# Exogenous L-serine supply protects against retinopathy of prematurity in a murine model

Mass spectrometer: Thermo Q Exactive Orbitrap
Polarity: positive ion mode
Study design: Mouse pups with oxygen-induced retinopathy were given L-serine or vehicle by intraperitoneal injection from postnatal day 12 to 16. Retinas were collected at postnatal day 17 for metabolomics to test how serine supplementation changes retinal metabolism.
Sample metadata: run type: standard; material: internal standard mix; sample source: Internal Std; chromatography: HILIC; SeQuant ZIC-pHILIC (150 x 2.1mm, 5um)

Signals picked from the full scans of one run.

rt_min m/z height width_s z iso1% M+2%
22.27 328.8648 7.7e3 44 - - -
22.27 105.0448 6.4e3 21 - - -
22.27 69.0340 6.2e3 23 - - -
22.30 246.0266 7.2e3 25 - - -
22.34 298.8123 1.2e4 33 - - -
22.37 105.9535 3.8e4 6 - - -
22.37 338.8047 1.4e4 34 - - -
22.37 206.0239 1.1e4 59 - - -
22.39 84.9116 3.6e4 21 - - -
22.39 264.0849 6.4e3 50 - - -
22.39 75.0557 6.1e3 40 - - -
22.41 185.0680 2.5e4 14 - - -
22.41 86.9090 1.4e4 26 - - -
22.41 300.8400 1.1e4 65 - - -
22.41 247.1076 8.3e3 29 - - -
22.41 147.0798 7.5e3 18 - - -
22.41 184.1802 6.9e3 243 - - -
22.44 191.0758 5.0e4 22 - - -
22.44 191.1018 2.2e4 21 - - -
22.44 368.9797 1.2e4 18 - - -
22.44 223.0236 1.2e4 25 - - -
22.44 263.0159 1.0e4 21 - - -
22.44 328.9875 9.9e3 22 - - -
22.44 418.9775 9.6e3 18 - - -
22.44 202.8850 7.8e3 66 - - -
22.44 142.0859 6.1e3 62 - - -
22.44 153.0904 6.0e3 26 - - -
22.44 225.1952 6.0e3 50 - - -
22.46 129.1020 3.1e4 23 - - -
22.46 207.0497 2.7e4 23 - - -
22.46 231.0682 2.3e4 23 - - -
22.46 353.0059 1.3e4 22 - - -
22.46 337.0321 8.1e3 23 - - -
22.46 112.0756 7.7e3 41 - - -
22.46 340.8325 6.8e3 75 - - -
22.46 450.9256 6.8e3 10 - - -
22.48 90.0949 5.5e4 17 - - -
22.48 169.0941 5.4e4 19 - - -
22.48 247.0420 2.8e4 22 - - -
22.48 434.9516 1.1e4 14 - - -
22.48 115.0865 8.5e3 63 - - -
22.48 177.1081 7.2e3 22 - - -
22.48 173.1277 6.4e3 44 - - -
22.48 123.0802 6.3e3 14 - - -
22.48 88.0953 6.2e3 30 - - -
22.51 313.0135 1.7e4 23 - - -
22.51 297.0397 9.5e3 18 - - -
22.51 156.1014 6.5e3 12 - - -
22.51 112.9312 6.1e3 11 - - -
22.53 105.9535 3.5e4 14 - - -
22.53 145.0136 2.3e4 14 - - -
22.57 185.0822 1.1e4 8 - - -
22.60 94.0654 8.8e3 153 - - -
22.60 199.0900 7.5e3 19 - - -
22.60 187.1433 6.5e3 37 - - -
22.62 157.1078 1.4e4 29 - - -
22.64 112.0869 1.1e4 40 - - -
22.64 83.0495 9.5e3 54 - - -
22.64 98.0602 8.5e3 68 - - -
22.64 221.8575 6.6e3 73 - - -
22.64 93.0405 6.1e3 79 - - -
22.67 213.0738 5.0e4 23 - - -
22.67 185.1714 3.2e4 15 - - -
22.67 219.1077 1.8e4 22 - - -
22.67 219.0818 1.1e4 21 - - -
22.67 84.6709 8.2e3 52 - - -
22.69 184.1295 4.5e4 26 - - -
22.69 197.1000 3.1e4 23 - - -
22.69 84.6723 8.4e3 16 - - -
22.69 257.0374 6.0e3 8 - - -
22.71 144.9497 2.5e4 11 - - -
22.71 178.9023 1.8e4 123 - - -
22.71 74.0853 1.2e4 14 - - -
22.71 75.0760 1.2e4 30 - - -
22.71 146.9473 1.1e4 28 - - -
22.71 235.0557 9.0e3 27 - - -
22.71 510.7402 7.0e3 10 - - -
22.71 135.1012 6.7e3 86 - - -
22.71 245.0639 6.6e3 10 - - -
22.73 167.1030 4.4e4 25 - - -
22.73 122.0842 2.6e4 23 - - -
22.73 114.1025 1.6e4 25 - - -
22.73 172.1690 7.7e3 116 - - -
22.73 229.1160 7.6e3 16 - - -
22.73 111.1169 7.3e3 342 - - -
22.73 196.8770 6.6e3 58 - - -
22.73 167.1061 6.5e3 19 - - -
22.73 218.8589 6.4e3 36 - - -
22.73 192.1587 6.3e3 121 - - -
22.76 138.1049 5.0e4 23 - - -
22.76 223.0820 2.3e4 22 - - -
22.76 194.8762 6.2e3 44 - - -
22.78 207.1081 1.5e4 22 - - -
22.78 74.1086 1.1e4 10 - - -
22.80 185.1723 3.6e4 16 - - -
22.80 78.3566 7.9e3 59 - - -
22.80 122.1103 7.6e3 21 - - -
22.80 137.1068 7.1e3 14 - - -
22.80 144.9588 6.9e3 44 - - -
22.83 145.0133 2.6e4 19 - - -
22.83 284.8657 1.6e4 44 - - -
22.83 234.8685 1.5e4 74 - - -
22.83 147.0123 1.1e4 43 - - -
22.85 139.0498 7.3e3 19 - - -
22.85 138.0909 7.0e3 207 - - -
22.87 175.1593 4.0e4 17 1 12 -
22.87 88.4576 7.5e3 25 - - -
22.92 112.9313 7.7e3 73 - - -
22.92 186.1328 6.5e3 8 - - -
22.92 122.0078 6.1e3 54 - - -
23.01 218.8946 3.1e4 117 - - -
23.01 138.0546 6.3e3 30 - - -
23.01 124.1119 6.1e3 46 - - -
23.03 169.1330 6.3e3 81 - - -
23.03 258.8802 6.1e3 68 - - -
23.08 144.9501 2.4e4 18 - - -
23.08 180.9032 1.4e4 92 - - -
23.08 280.9275 1.1e4 104 - - -
23.08 146.9477 1.0e4 28 - - -
23.08 218.9065 9.8e3 74 - - -
23.08 185.1731 9.5e3 28 - - -
23.08 164.1275 7.2e3 48 - - -
23.08 188.1750 7.1e3 285 - - -
23.10 128.0704 2.3e4 139 - - -
23.10 74.0853 1.2e4 19 - - -
23.12 145.0128 2.2e4 5 - - -
23.12 234.9094 1.3e4 131 - - -
23.17 175.0769 1.5e4 15 - - -
23.17 185.0815 6.5e3 19 - - -
23.17 274.2729 6.5e3 21 - - -
23.19 74.0855 1.0e4 18 - - -
23.22 99.0919 1.2e4 65 - - -
23.22 324.8585 9.6e3 149 - - -
23.22 308.8846 8.3e3 28 - - -
23.22 276.1066 6.8e3 33 - - -
23.22 122.0711 6.5e3 32 - - -
23.22 246.0266 6.4e3 156 - - -
23.24 127.0976 2.2e4 54 - - -
23.24 156.1490 8.2e3 156 - - -
23.24 306.0587 6.0e3 37 - - -
23.29 316.8578 1.4e4 105 - - -
23.31 340.8942 7.1e3 73 - - -
23.33 256.8911 1.4e4 92 - - -
23.33 244.1898 8.7e3 344 - - -
23.36 175.1607 9.8e3 17 - - -
23.36 236.8985 7.8e3 102 - - -
23.36 243.2058 6.3e3 41 - - -
23.36 259.1894 6.3e3 97 - - -
23.36 182.1646 6.0e3 46 - - -
23.38 136.1024 1.0e4 55 - - -
23.40 251.1760 6.1e3 54 - - -
23.43 123.5941 2.1e4 19 - - -
23.43 131.0893 7.4e3 37 - - -
23.43 285.2971 6.5e3 69 - - -
23.45 98.0967 2.5e4 54 - - -
23.45 298.1863 8.0e3 54 - - -
23.45 69.0340 7.3e3 59 - - -
23.45 215.1568 6.5e3 18 - - -
23.45 252.9961 6.0e3 41 - - -
23.45 227.1129 6.0e3 15 - - -
23.47 84.6709 6.5e3 18 - - -
23.49 144.9502 2.4e4 7 - - -
23.49 171.0992 8.5e3 83 - - -
23.49 185.1166 7.9e3 87 - - -
23.52 258.9457 1.2e4 117 - - -
23.52 229.1538 9.5e3 25 - - -
23.54 74.1087 1.1e4 8 - - -
23.54 338.8398 7.3e3 73 - - -
23.54 199.1421 7.0e3 16 - - -
23.56 105.9535 3.6e4 28 - - -
23.56 144.9507 1.9e4 8 - - -
23.56 122.0079 6.1e3 23 - - -
23.56 356.8792 6.0e3 8 - - -
23.59 202.9327 8.4e3 152 - - -
23.59 318.9123 7.4e3 104 - - -
23.59 322.8250 6.5e3 47 - - -
23.61 146.9477 1.0e4 35 - - -
23.61 296.0446 7.6e3 57 - - -
23.61 225.0412 6.5e3 10 - - -
23.63 186.9113 6.4e3 98 - - -
23.68 294.8760 1.6e4 122 - - -
23.68 114.0549 8.4e3 264 - - -
23.68 118.0318 6.1e3 33 - - -
23.70 260.1959 7.1e3 33 - - -
23.70 148.0963 6.2e3 14 - - -
23.72 146.1647 8.5e3 520 - - -
23.75 105.9535 3.8e4 12 - - -
23.75 235.1683 7.1e3 206 - - -
23.75 146.9484 6.8e3 11 - - -
23.77 173.1279 1.4e4 65 - - -
23.77 293.0622 1.1e4 88 - - -
23.77 284.8687 7.1e3 45 - - -
23.77 158.9215 6.9e3 10 - - -
23.77 138.0546 6.4e3 41 - - -
23.77 380.8567 6.0e3 11 - - -
23.79 145.0132 2.3e4 57 - - -
23.79 276.1067 7.2e3 30 - - -
23.79 98.0603 6.0e3 41 - - -
23.81 110.0601 6.5e3 117 - - -
23.84 219.8984 6.8e3 198 - - -
